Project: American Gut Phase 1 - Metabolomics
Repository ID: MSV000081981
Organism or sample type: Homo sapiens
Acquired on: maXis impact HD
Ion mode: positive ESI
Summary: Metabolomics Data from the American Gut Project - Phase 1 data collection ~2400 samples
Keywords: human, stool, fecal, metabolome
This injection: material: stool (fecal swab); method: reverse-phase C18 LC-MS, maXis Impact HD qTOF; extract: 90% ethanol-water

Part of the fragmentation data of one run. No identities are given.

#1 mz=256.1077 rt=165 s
115.0070 63
132.0512 41
139.0498 103
145.0166 47
146.0408 98
148.0606 59
155.0493 90
161.0640 184
174.0733 214
181.0638 43
183.0788 229
196.0681 39
196.0894 87
205.0131 34
205.0931 129
212.0830 89
218.1135 38
225.0897 84
227.0995 118
233.0642 63
234.1070 34
256.1074 999

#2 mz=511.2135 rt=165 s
189.0426 38
207.0482 19
231.0341 22
233.0682 27
251.0863 23
277.0902 25
349.1864 19
393.1985 27
394.2146 20
423.1988 31
451.2158 62
508.2644 19
509.2206 611
511.2126 999

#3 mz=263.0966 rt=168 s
108.0365 48
130.0468 62
137.0336 64
146.0425 164
155.0436 50
159.0392 61
161.0622 52
168.0553 103
177.0475 44
181.0646 92
183.0774 105
190.0758 44
196.0860 38
203.0745 102
204.0793 59
205.0937 39
212.0732 73
225.0884 201
234.0927 114
247.0497 70
251.0824 53
263.0969 999

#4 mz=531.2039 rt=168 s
83.0874 45
103.0387 38
205.0139 62
207.0513 60
219.1241 39
256.0482 65
258.1120 41
280.1138 61
308.1523 47
325.0974 41
353.2322 50
355.1869 38
362.7162 41
437.1897 38
441.2200 39
473.1991 392
474.1967 88
488.2567 40
528.2096 52
528.2947 774
529.2966 184
531.2021 999

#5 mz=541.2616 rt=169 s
156.0125 9
176.1066 8
181.0451 8
182.0817 10
221.0384 10
229.0602 10
231.0348 8
247.9296 9
248.8650 10
262.0222 10
278.9537 9
291.0900 9
303.1609 10
421.0859 13
437.2676 14
481.2717 14
483.1524 17
491.5082 8
538.2126 9
539.2691 195
539.3455 18
541.2620 999

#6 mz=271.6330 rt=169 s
110.0590 43
140.0344 47
145.0176 142
161.0650 131
163.0282 127
169.8608 44
181.0426 61
183.0794 183
189.0441 329
196.0856 91
207.0559 237
211.0566 62
215.0560 51
218.0987 190
224.9495 44
227.1034 216
233.0724 397
240.1145 83
241.0247 50
249.1197 999
251.0783 271
252.0866 98

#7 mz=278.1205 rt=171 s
117.0400 50
145.0179 71
146.0417 101
147.0404 100
159.0383 88
161.0645 101
168.0565 104
174.0749 104
177.0452 61
181.0620 118
183.0755 43
189.0471 64
203.0713 49
205.0869 70
225.0882 90
227.1068 149
240.1123 45
249.0417 48
249.1173 135
251.0786 74
263.3283 63
278.1198 999

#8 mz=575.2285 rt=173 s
81.0727 16
115.0826 16
168.0226 15
195.0607 17
199.1184 23
329.1961 16
428.0924 17
432.2058 17
477.2277 17
517.1552 24
517.2226 320
517.2764 17
518.2265 98
531.2639 17
555.2101 36
556.2296 17
558.0692 16
572.2205 27
572.3061 19
573.1943 17
573.2413 23
575.2286 999

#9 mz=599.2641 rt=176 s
481.2632 92
539.2672 155
540.2684 55
597.2722 999
599.2697 320

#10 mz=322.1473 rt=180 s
120.0241 39
133.0845 39
159.0427 41
161.0672 42
177.0463 58
179.0039 48
181.0618 64
183.0792 93
195.0998 49
196.0903 41
203.0507 42
203.0834 67
207.0546 42
226.0901 44
233.0623 58
249.0990 42
251.0775 63
263.0528 46
277.1033 39
293.1502 48
301.1343 51
322.1484 999

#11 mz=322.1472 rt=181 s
81.0492 155
146.0415 104
159.0588 126
163.0300 126
164.0713 386
171.1422 164
181.0641 168
182.0815 142
183.0778 212
205.0839 120
221.0759 231
225.0855 149
227.1045 253
233.0649 120
234.0822 136
262.1356 126
271.1377 130
276.1643 111
277.0956 133
303.0977 120
305.1389 120
322.1484 999

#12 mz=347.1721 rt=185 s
103.0404 24
143.0834 14
178.9264 19
179.0043 20
182.0637 19
211.0772 18
216.0581 15
231.0801 14
233.0322 23
236.0981 17
239.1244 23
248.9245 19
257.1149 26
258.9046 15
268.1258 38
283.0595 18
321.1494 19
327.0745 16
329.2042 24
344.6664 17
345.1469 33
347.1693 999

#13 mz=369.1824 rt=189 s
89.0615 470
90.0646 38
102.0710 74
124.0826 66
133.0849 163
138.0353 40
155.0984 170
177.1161 235
187.0710 53
211.1146 42
212.1299 42
221.1367 45
243.1494 59
252.0866 66
263.0966 40
309.1985 54
327.2130 40
340.1830 46
341.1699 44
364.0471 42
367.1729 102
369.1835 999

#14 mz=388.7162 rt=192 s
87.0459 380
89.0583 831
103.0374 787
103.0736 575
133.0869 663
144.0775 999
159.0528 628
166.0901 752
173.0819 672
177.1108 840
181.0616 380
188.1063 566
195.0941 540
202.1387 301
207.0549 363
217.1052 964
221.1495 672
232.1377 442
235.1127 451
239.1326 451
325.9982 318
363.1741 301

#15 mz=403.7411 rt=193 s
89.0606 999
90.0637 131
133.0857 534
144.0784 358
166.0902 411
175.0985 123
177.1102 224
188.1036 349
189.0437 99
210.1171 348
221.1442 98
232.1354 307
233.0709 140
243.1474 92
254.1415 152
265.1685 126
373.2107 139
381.1988 146
384.2386 141
384.7350 139
395.2217 239
395.7340 113

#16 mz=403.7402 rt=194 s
89.0601 817
133.0871 999
144.0783 221
145.0181 134
155.1011 148
166.0919 501
173.0797 200
177.1105 359
188.1035 419
199.1251 171
210.1176 366
221.1355 146
232.1322 150
233.0707 141
240.1136 196
254.1432 214
341.1921 134
373.2143 164
384.2512 193
395.2298 341
395.7347 136
402.1831 143

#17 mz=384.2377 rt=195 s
79.0564 64
80.0550 182
87.0455 306
89.0610 999
103.0381 95
111.0751 66
124.0802 219
133.0868 767
142.0901 60
148.1051 73
151.1199 53
155.1002 301
164.0999 62
173.0889 64
177.1146 377
183.1489 264
205.1332 146
221.1349 120
222.1320 60
339.0217 55
381.7007 58
384.2358 213

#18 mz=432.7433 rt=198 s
87.0440 291
89.0615 999
103.0402 734
133.0830 436
144.0775 506
151.0726 626
173.0856 443
177.1077 259
188.1013 677
195.0911 335
199.1331 360
210.1176 563
216.0097 247
217.1059 373
221.1379 234
232.1306 373
239.1428 240
254.1413 500
410.2105 234
424.2378 550
425.2397 310
431.1957 278

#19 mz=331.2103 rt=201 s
108.0907 14
142.0885 17
147.1163 15
166.0844 13
168.0784 14
197.0663 12
202.8016 13
214.1072 16
219.0831 13
226.1539 14
255.1126 15
263.0821 14
268.9516 16
271.1063 18
283.0902 13
286.0295 16
288.8128 15
293.0815 14
311.2233 14
329.1545 29
329.1978 105
331.2089 999

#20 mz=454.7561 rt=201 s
89.0586 248
103.0400 999
113.0619 171
133.0869 390
140.0719 158
146.0935 256
147.0651 219
166.0946 256
173.0818 357
177.1191 179
189.1057 235
195.0981 158
203.0789 231
210.1132 223
232.1315 244
235.1201 227
279.1405 199
295.6898 162
383.2287 268
446.2347 227
446.7455 361
453.2324 183

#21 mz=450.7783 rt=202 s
87.0444 214
89.0608 999
90.0644 156
102.0476 55
102.0672 128
124.0818 168
133.0870 866
134.0906 85
146.0941 134
155.1008 309
156.1069 47
168.1054 46
175.0993 48
177.1123 661
188.1053 53
199.1267 271
221.1384 230
243.1496 106
265.1671 108
353.2195 48
439.7552 70
448.2310 50

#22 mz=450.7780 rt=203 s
80.0552 120
87.0453 223
89.0598 922
90.0620 48
102.0681 127
109.0625 61
124.0817 152
131.0698 65
133.0856 999
134.0903 73
146.0934 69
155.0971 251
168.1059 88
175.1005 71
176.0917 48
177.0884 53
177.1118 501
199.1257 268
219.1254 64
221.1418 249
281.0221 50
309.1885 86

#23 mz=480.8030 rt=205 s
80.0568 97
89.0603 873
102.0698 135
131.0691 147
133.0858 999
134.0850 84
144.0768 347
155.0986 70
166.0908 166
177.1124 457
178.1106 73
188.1030 144
199.1256 147
210.1179 105
221.1395 208
232.1271 73
243.1547 171
265.1546 155
309.1921 73
472.2893 77
472.7826 126
479.2538 337

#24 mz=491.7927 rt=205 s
89.0593 744
131.0713 96
133.0874 999
134.0912 107
144.0776 350
155.1037 94
166.0894 289
177.1149 659
188.1011 287
210.1167 443
217.1000 101
221.1391 123
232.1295 500
240.1139 139
254.1430 486
276.1794 105
298.1689 284
480.8015 235
481.3028 340
483.2831 900
483.7810 448
491.7937 204

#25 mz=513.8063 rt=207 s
89.0606 999
102.0686 80
122.0640 71
133.0861 568
134.0928 114
144.0774 333
166.0920 105
177.1115 399
188.1022 158
210.1145 316
221.1375 180
232.1314 195
254.1358 115
265.1717 158
276.1579 114
320.1837 76
502.8253 87
505.2909 608
505.7915 214
506.3026 119
511.3246 66
512.2485 98

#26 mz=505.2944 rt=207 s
87.0445 98
89.0607 985
133.0857 999
134.0871 95
144.0779 273
155.0994 118
166.0909 375
175.0959 58
177.1135 568
178.1120 51
188.1037 301
199.0919 45
210.1170 285
221.1410 171
232.1302 221
239.1519 97
243.1500 87
244.1559 49
265.1681 78
309.1890 72
397.2401 109
505.2925 64

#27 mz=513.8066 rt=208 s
89.0606 999
133.0855 867
144.0783 275
177.1132 369
188.1018 202
199.0952 170
199.1304 223
210.1180 469
211.1235 144
221.1362 261
232.1314 164
233.0667 176
243.1535 164
251.0822 144
253.0174 132
254.1480 510
276.1538 316
491.2617 132
494.3026 404
505.2946 864
505.7950 396
513.8008 703

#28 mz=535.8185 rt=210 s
89.0599 687
133.0872 717
144.0783 195
166.0922 237
177.1124 512
199.1255 104
210.1187 195
221.1420 219
232.0748 102
232.1370 180
254.1427 186
265.1658 204
276.1561 275
295.6883 100
298.1696 173
516.3105 166
524.8244 297
525.3326 137
527.3060 999
527.8118 472
528.3141 277
533.8495 108

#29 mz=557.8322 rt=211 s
89.0611 910
124.0809 140
133.0868 990
144.0765 302
166.0913 311
177.1131 999
188.1068 146
196.0867 133
199.1258 133
210.1170 431
222.1417 158
232.1345 222
254.1500 180
276.1549 202
298.1665 182
538.3259 133
546.8348 273
547.3406 129
549.3228 972
549.8238 533
550.3186 195
557.8311 715

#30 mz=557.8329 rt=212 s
89.0601 907
133.0867 961
134.0885 112
144.0779 446
166.0886 319
175.0957 143
177.1142 843
188.1053 155
210.1154 153
221.1325 145
232.1298 181
254.1452 135
276.1544 219
298.6724 171
321.1226 138
505.2769 135
546.8453 352
547.3391 184
549.3185 604
549.7953 143
555.3545 127
557.8272 999

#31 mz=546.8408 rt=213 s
89.0614 999
90.0636 162
102.0700 311
103.0394 247
103.0740 191
124.0805 212
133.0886 858
134.0888 179
144.0783 197
166.0938 182
177.1123 917
178.1142 156
199.1232 135
210.1132 159
221.1364 200
243.1433 153
254.1448 144
265.1620 126
538.3245 153
538.8254 129
545.2919 494
546.8368 167

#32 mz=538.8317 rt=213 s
87.0450 188
89.0608 748
102.0695 248
124.0823 431
131.0703 208
133.0868 999
134.0866 103
155.0958 111
164.0765 108
175.0951 260
177.1116 577
195.0851 100
199.1251 305
207.1244 108
221.1381 551
257.0963 111
263.1555 245
265.1714 100
277.1091 106
284.0780 100
333.1229 103
361.0787 128

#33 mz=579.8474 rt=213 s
89.0611 999
133.0865 839
135.0995 109
144.0776 146
166.0926 124
177.1130 365
178.1182 120
188.1012 101
199.0966 109
210.1149 113
221.1404 180
254.1423 113
265.1635 194
276.1540 111
567.3041 209
568.8342 138
569.3599 298
569.8545 144
571.3339 454
571.8309 310
572.3539 156
579.8503 521

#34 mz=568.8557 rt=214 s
89.0609 999
102.0685 129
124.0798 143
133.0862 903
134.0902 106
144.0778 103
155.0997 249
166.0889 125
177.1129 719
188.1036 331
199.1270 124
210.1154 179
221.1391 396
232.1283 101
243.1506 83
254.1419 85
276.1535 118
295.6963 99
549.3287 89
560.3394 135
567.2974 425
568.8549 189

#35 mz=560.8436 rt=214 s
80.0550 94
87.0458 164
89.0607 671
102.0670 52
103.0428 77
117.0928 58
124.0803 116
133.0870 999
134.0896 110
144.0785 65
146.0948 129
155.1001 300
168.1082 59
175.0947 61
177.1128 957
199.1240 360
221.1406 374
232.1263 74
243.1555 138
265.1668 81
549.8167 69
558.8375 46

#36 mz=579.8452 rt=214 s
87.0447 141
89.0606 758
103.0405 174
131.0733 158
133.0868 870
144.0789 137
166.0909 143
177.1107 609
188.0996 164
210.1139 274
221.1376 174
232.1301 178
243.1587 145
265.1596 149
298.1753 141
560.3300 151
568.8517 263
569.3604 149
571.3338 628
571.8387 336
577.8647 184
579.8478 999

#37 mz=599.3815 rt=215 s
89.0609 999
117.0905 219
133.0854 964
144.0793 210
166.0896 199
177.1133 596
188.1043 231
208.1396 158
254.1423 447
265.1599 219
276.1552 248
295.6904 164
347.1336 152
571.3367 158
571.8378 161
582.8525 275
590.8687 158
591.3715 459
593.3504 558
593.8432 538
597.3210 336
599.3817 456

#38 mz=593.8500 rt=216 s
87.0430 109
89.0606 848
102.0674 100
124.0822 268
133.0867 999
134.0899 172
144.0763 183
155.1024 118
166.0910 121
177.1124 700
188.1031 460
210.1244 279
221.1373 290
222.1407 85
232.1256 192
243.1512 176
254.1460 267
276.1552 219
309.1908 116
347.1667 89
439.2545 83
590.3107 102

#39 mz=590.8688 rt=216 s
89.0602 676
121.1171 105
131.0747 129
133.0854 999
134.0891 103
155.1043 145
166.0742 110
175.0977 213
177.1121 770
179.1275 139
188.1079 302
221.1396 408
232.1333 131
243.1208 108
265.1662 184
276.1533 208
353.2162 108
392.2595 105
394.2006 116
568.3387 116
573.3563 131
589.3267 342

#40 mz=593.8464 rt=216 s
89.0603 732
117.0940 107
131.0716 181
133.0872 999
134.0912 142
144.0778 341
166.0903 158
177.1108 537
178.1183 170
188.1032 114
208.1367 144
210.1143 165
219.1285 102
221.1349 153
243.1516 139
254.1461 218
265.1655 137
276.1535 153
320.1828 160
353.2090 102
590.8658 181
591.8612 121

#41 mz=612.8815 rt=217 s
80.0539 138
89.0608 879
102.0683 239
117.0885 265
133.0854 535
134.0916 304
144.0782 361
175.0970 306
177.1152 454
190.1118 130
199.1276 252
221.1411 140
232.1325 361
254.1488 150
265.1703 249
343.1709 171
344.1726 350
468.2453 426
604.8746 143
609.3450 132
611.3307 999
612.8732 304

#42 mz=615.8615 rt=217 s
89.0611 741
102.0647 103
124.0815 110
131.0695 175
133.0868 999
155.1036 120
166.0917 256
177.1158 714
188.1018 167
210.1190 212
219.1254 90
221.1409 346
265.1543 145
295.6877 99
298.1704 101
353.2199 112
594.3395 118
604.3972 92
612.3329 125
612.8716 110
613.9000 101
615.8561 180

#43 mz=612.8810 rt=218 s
89.0605 999
124.0816 339
133.0869 823
146.0923 192
177.1145 489
188.1067 208
210.1273 150
221.1413 231
243.1546 337
265.1660 239
294.0701 150
309.1905 231
343.1695 179
344.1764 192
371.2319 152
468.2433 583
469.2479 221
593.3331 618
594.3342 152
595.3387 179
611.3330 975
612.8780 171

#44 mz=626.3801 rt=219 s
87.0440 49
89.0592 156
117.0914 41
133.0873 324
134.0884 41
155.0995 65
159.1019 43
177.1122 252
199.1252 96
221.1372 88
229.9249 56
243.1520 68
246.9230 36
254.1434 41
265.1635 33
479.0015 34
541.0087 48
622.0332 59
623.0303 999
623.8662 81
624.0403 219
624.8614 34

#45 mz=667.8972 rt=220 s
89.0597 417
133.0857 512
144.0788 139
166.0900 136
177.1141 414
188.1038 200
196.0854 83
199.1247 168
210.0475 100
210.1204 93
221.1425 93
253.0904 80
254.1450 188
287.2153 83
321.2433 76
622.0215 78
623.0330 166
656.9042 134
659.3892 219
665.4205 378
665.9341 249
667.9005 999

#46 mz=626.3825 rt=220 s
89.0603 152
133.0858 174
177.1134 56
204.9733 33
212.9138 31
221.1322 34
227.9324 31
245.9358 30
265.1679 39
309.9523 37
331.9555 82
393.9633 44
476.9999 32
479.0027 44
541.0134 61
559.0235 38
622.0317 104
623.0342 999
623.3362 39
624.0332 304

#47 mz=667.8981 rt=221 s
89.0609 767
115.0573 280
119.0693 304
133.0849 456
154.9368 320
177.1139 504
188.1065 296
218.0190 280
243.1394 280
254.1448 799
265.1676 471
278.0806 439
287.1378 296
337.1156 344
342.7086 296
480.1569 320
659.9043 575
660.3742 463
660.8879 383
665.3116 424
665.4146 999
665.9368 480

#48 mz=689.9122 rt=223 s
89.0592 720
133.0858 809
144.0764 146
177.1138 654
214.1232 150
221.1421 296
232.1310 150
243.1633 195
295.6842 296
309.1876 230
394.2233 212
437.2379 190
501.9871 146
561.7396 155
645.2814 155
648.3896 221
678.9069 300
681.3949 274
682.3875 168
682.9202 150
687.4314 464
689.9115 999

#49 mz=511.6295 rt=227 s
89.0603 999
133.0856 330
144.0795 370
146.0408 120
155.1001 236
166.0914 160
177.1136 473
188.1070 246
190.1225 117
199.1225 123
210.0876 120
210.1190 123
215.1281 699
221.1385 183
228.1043 127
232.1336 326
235.7982 186
254.1506 276
259.1495 153
286.0721 160
297.1191 133
479.2950 190

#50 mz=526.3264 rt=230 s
80.0567 175
89.0607 819
124.0798 117
133.0876 999
134.0936 102
144.0793 300
166.0926 218
177.1118 521
201.1107 143
215.1293 117
221.1429 253
232.1320 108
237.1394 99
243.1177 151
265.1548 111
280.1710 96
327.2101 122
352.1866 108
393.2113 96
467.2688 102
469.1562 108
523.2493 102

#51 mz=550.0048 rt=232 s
87.0452 189
89.0606 810
102.0675 347
124.0834 367
131.0672 98
133.0862 968
146.0945 118
155.0982 187
177.1127 999
188.1011 247
199.1234 316
221.1369 318
222.1467 118
243.1547 276
276.1548 82
307.1642 113
322.8625 89
362.2272 96
419.2342 120
441.2504 89
442.2215 91
547.2969 296

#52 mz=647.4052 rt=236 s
89.0610 257
126.9691 95
133.0849 250
135.0898 95
197.1178 108
215.1271 999
216.1326 166
219.1186 91
234.0019 102
241.1367 105
254.1425 98
259.1635 261
303.1755 291
306.1897 119
322.1288 91
387.3172 91
409.2100 95
611.3646 132
629.3670 169
635.6730 119
644.2784 112
647.4038 396

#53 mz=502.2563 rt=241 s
89.0585 94
111.0730 58
115.0743 60
133.0870 217
142.0090 60
150.1367 57
155.0980 100
163.1024 64
177.1081 104
183.0875 55
210.1380 66
221.1373 168
228.1206 60
251.1019 57
266.1145 107
331.1472 64
345.1456 999
346.1559 172
363.1600 60
369.2436 66
385.0266 57
401.1379 60

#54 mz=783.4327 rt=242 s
133.0876 47
136.0737 45
198.1193 46
199.1462 51
215.1269 41
305.1858 52
335.0950 50
362.1945 41
363.1170 42
372.1035 37
378.9641 41
501.2607 38
543.6888 56
553.0264 41
576.6017 38
707.4022 37
728.6751 41
739.3985 37
771.7133 57
779.4503 48
779.4902 51
783.4399 999

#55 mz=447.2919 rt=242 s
156.0863 38
181.1509 47
186.1380 32
203.0173 30
208.0139 30
231.1714 31
234.1138 34
241.0889 37
247.1712 26
253.0609 26
314.0165 31
347.0986 34
368.0798 44
368.2716 31
383.0862 38
388.7953 26
424.0876 36
428.3121 175
429.3107 53
445.2242 50
445.7083 32
447.2922 999

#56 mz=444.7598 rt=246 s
117.0924 333
122.0418 197
129.0720 265
136.0786 235
215.1304 515
233.1782 242
234.8768 212
245.1256 235
254.1426 318
272.2079 197
295.2089 242
318.0392 197
361.1318 280
361.1982 242
383.2244 235
400.9293 197
424.7634 242
425.3020 204
427.0061 204
428.3167 999
429.3194 401
443.2084 340

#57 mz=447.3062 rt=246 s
89.0594 130
107.0865 135
121.0927 203
161.1355 175
166.0786 147
170.0927 164
175.0882 186
213.0560 152
253.1437 130
268.1706 130
297.1053 164
309.0713 198
372.2293 169
379.1150 198
397.0453 158
401.9022 158
427.2456 164
428.3164 999
429.3192 423
430.3380 158
445.2679 299
445.3066 169

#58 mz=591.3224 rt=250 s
89.0627 73
103.0749 66
147.1182 73
231.1029 73
243.1534 75
256.1205 98
299.1389 175
300.1363 92
304.1336 88
313.1526 90
319.1720 71
406.2007 90
431.1656 98
464.2234 77
465.2253 92
466.2335 300
467.2377 257
486.1779 79
551.2167 75
580.7149 86
589.3080 143
591.3204 999

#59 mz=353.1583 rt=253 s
119.0855 70
135.0452 75
151.1127 147
153.1210 61
179.0771 84
192.8812 58
216.8138 63
222.1002 51
223.0287 63
227.1351 56
237.1605 65
280.9807 70
293.1402 219
299.1974 58
310.9819 51
311.1706 89
313.0971 65
324.1111 54
327.1149 58
327.1856 63
351.2106 128
353.1599 999

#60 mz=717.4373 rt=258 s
119.0909 110
180.1021 113
199.0971 96
205.1270 113
219.0070 96
234.8870 89
255.0987 100
271.2000 86
313.2138 251
314.2121 141
341.2162 189
342.2166 110
343.1349 172
359.2215 999
360.2136 309
365.0875 110
415.1746 117
440.2112 148
518.9549 103
581.6727 117
689.1206 103
715.2684 100
